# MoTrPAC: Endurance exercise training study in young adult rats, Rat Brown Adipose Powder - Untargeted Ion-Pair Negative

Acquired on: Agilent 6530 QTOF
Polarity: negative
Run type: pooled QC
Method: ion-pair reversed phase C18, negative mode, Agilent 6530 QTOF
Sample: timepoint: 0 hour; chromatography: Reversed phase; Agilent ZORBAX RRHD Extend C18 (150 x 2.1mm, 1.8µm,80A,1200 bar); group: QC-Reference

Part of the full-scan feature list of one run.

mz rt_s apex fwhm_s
969.657 941 2.3e3 4
533.396 942 2.0e3 8
678.392 943 2.4e3 8
572.335 943 2.2e3 11
464.143 943 2.1e3 8
713.472 944 2.8e3 4
821.034 944 2.7e3 31
750.072 944 2.4e3 32
954.254 944 2.4e3 17
458.169 944 2.3e3 9
716.447 944 2.1e3 3
990.989 944 1.9e3 31
681.487 945 5.6e3 5
387.286 945 3.5e3 5
496.229 945 2.6e3 5
384.312 945 2.4e3 6
802.597 945 2.4e3 7
798.275 945 2.4e3 6
511.159 945 2.2e3 6
883.251 945 1.9e3 6
389.308 946 6.9e3 8
480.310 946 6.2e3 6
540.368 946 4.5e3 6
852.612 946 3.3e3 5
805.440 946 2.6e3 4
659.505 946 2.4e3 4
621.335 946 2.3e3 9
968.228 946 2.3e3 5
409.265 946 2.2e3 5
713.298 947 1.8e3 10
1095.218 948 7.6e3 7
1180.195 948 6.3e3 7
352.244 948 3.1e3 22
667.357 948 2.7e3 7
465.304 948 2.2e3 6
1108.718 948 1.9e3 4
472.244 949 2.3e3 5
790.594 949 2.2e3 6
495.140 950 3.8e3 34
431.313 950 1.8e3 6
494.300 951 5.2e3 92
566.383 951 3.5e3 8
317.249 952 5.1e3 5
141.017 952 4.4e3 20
727.592 952 2.7e3 21
665.095 952 2.3e3 37
654.337 952 2.0e3 6
1124.210 952 1.9e3 26
849.536 952 1.8e3 11
231.943 953 7.8e3 33
316.921 953 6.8e3 37
1038.019 953 3.7e3 30
715.414 953 2.8e3 6
126.988 953 2.3e3 43
906.012 953 2.3e3 34
920.027 953 2.1e3 31
877.499 953 1.9e3 6
868.064 954 3.9e3 31
250.145 954 3.9e3 6
953.042 954 3.9e3 30
1122.997 954 3.8e3 30
656.474 954 3.0e3 10
1039.233 954 2.6e3 16
491.319 954 2.4e3 10
450.300 954 2.2e3 6
828.791 954 1.9e3 11
593.478 955 4.4e3 14
487.160 955 2.5e3 6
633.487 955 2.3e3 5
552.351 956 5.7e3 6
736.057 956 3.4e3 30
574.333 956 3.3e3 5
820.219 957 7.1e3 5
905.199 957 6.1e3 5
990.175 957 4.8e3 5
283.264 957 4.5e3 18
1160.128 957 3.9e3 4
1075.152 957 3.9e3 4
389.309 958 7.3e3 8
828.611 958 4.3e3 9
562.312 958 3.9e3 7
1173.628 958 2.9e3 5
1088.651 959 4.1e3 5
562.359 959 3.8e3 9
835.548 959 3.5e3 7
441.251 959 1.8e3 5
508.340 960 6.0e3 7
143.991 960 4.4e3 25
834.533 960 3.4e3 7
749.358 960 2.7e3 8
848.546 960 2.6e3 7
1051.517 960 2.2e3 13
355.264 961 7.7e3 6
611.526 961 5.1e3 4
568.360 961 4.5e3 6
558.331 961 2.9e3 7
746.384 961 2.2e3 5
523.327 962 3.1e3 6
837.310 962 2.7e3 7
1056.819 963 6.1e3 5
